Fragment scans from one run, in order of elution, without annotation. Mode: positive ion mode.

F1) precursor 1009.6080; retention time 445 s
379.303   9, 382.325   8, 397.314   13, 398.315   7, 399.314   10, 415.319   14, 417.334   8, 418.324   7, 425.320   7, 441.329   7, 475.326   9, 1007.565   15, 1007.632   8, 1009.595   100

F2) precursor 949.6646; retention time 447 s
379.297   17, 381.306   13, 382.306   13, 395.296   17, 397.310   13, 399.322   22, 415.314   13, 417.300   12, 417.335   22, 533.197   16, 866.624   13, 867.629   14, 947.667   18, 949.677   100

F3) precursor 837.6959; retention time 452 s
99.078   23, 184.075   35, 273.219   14, 383.322   25, 401.339   100, 402.340   36, 411.310   24, 419.350   13, 421.334   25, 423.340   30, 427.307   18, 427.336   14, 441.339   16, 479.314   23

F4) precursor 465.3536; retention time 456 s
95.067   4, 161.123   4, 179.041   4, 205.089   3, 299.057   4, 299.282   4, 327.225   5, 353.233   5, 389.132   3, 399.357   3, 447.223   4, 463.258   3, 463.287   5, 465.351   100

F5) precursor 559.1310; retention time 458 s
142.938   2, 225.044   2, 226.058   2, 227.030   1, 227.052   1, 284.996   2, 286.008   2, 286.998   2, 288.000   1, 299.068   1, 301.066   3, 357.069   2, 476.342   2, 559.130   100

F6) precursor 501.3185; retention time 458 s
143.066   3, 163.109   2, 169.104   3, 203.029   4, 213.173   4, 288.242   3, 341.224   2, 371.097   3, 441.335   3, 455.276   7, 483.373   3, 499.307   8, 499.348   9, 501.316   100

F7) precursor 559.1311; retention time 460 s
107.093   4, 140.070   4, 142.930   4, 225.033   4, 225.054   4, 300.065   4, 307.325   3, 356.071   3, 357.055   5, 476.338   8, 557.258   4, 557.343   6, 557.413   10, 559.132   100

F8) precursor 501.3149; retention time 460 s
125.103   3, 141.095   3, 203.029   11, 313.282   4, 441.332   5, 442.339   3, 455.157   3, 455.196   8, 455.272   33, 456.279   8, 457.282   11, 461.173   4, 499.348   4, 501.316   100

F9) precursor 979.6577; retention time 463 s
271.206   38, 379.298   37, 381.312   29, 393.319   72, 394.321   37, 395.323   32, 397.309   30, 399.326   100, 400.325   19, 409.302   19, 411.324   65, 412.328   30, 415.318   30, 417.335   46

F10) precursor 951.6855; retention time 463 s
271.199   6, 379.292   8, 380.310   6, 381.310   11, 382.310   8, 397.308   8, 398.312   8, 399.322   20, 400.325   7, 401.304   6, 417.327   14, 948.685   5, 949.683   27, 951.696   100

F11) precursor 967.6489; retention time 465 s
271.207   20, 379.300   13, 381.316   34, 382.316   11, 397.312   30, 398.309   12, 399.324   100, 400.332   34, 415.306   17, 417.336   52, 418.333   16, 815.653   20, 887.624   17, 889.662   11

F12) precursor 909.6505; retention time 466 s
226.953   4, 271.196   5, 381.311   4, 397.317   4, 399.322   9, 427.331   5, 469.269   8, 469.302   12, 505.284   4, 905.621   5, 906.643   4, 907.582   4, 907.665   5, 909.647   100

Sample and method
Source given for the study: animalia
Mass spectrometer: maXis
Preparation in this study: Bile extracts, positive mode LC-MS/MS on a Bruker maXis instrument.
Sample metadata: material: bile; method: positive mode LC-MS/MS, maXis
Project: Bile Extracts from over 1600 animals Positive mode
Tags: Bile Acids, Animals, Bile Salts
MassIVE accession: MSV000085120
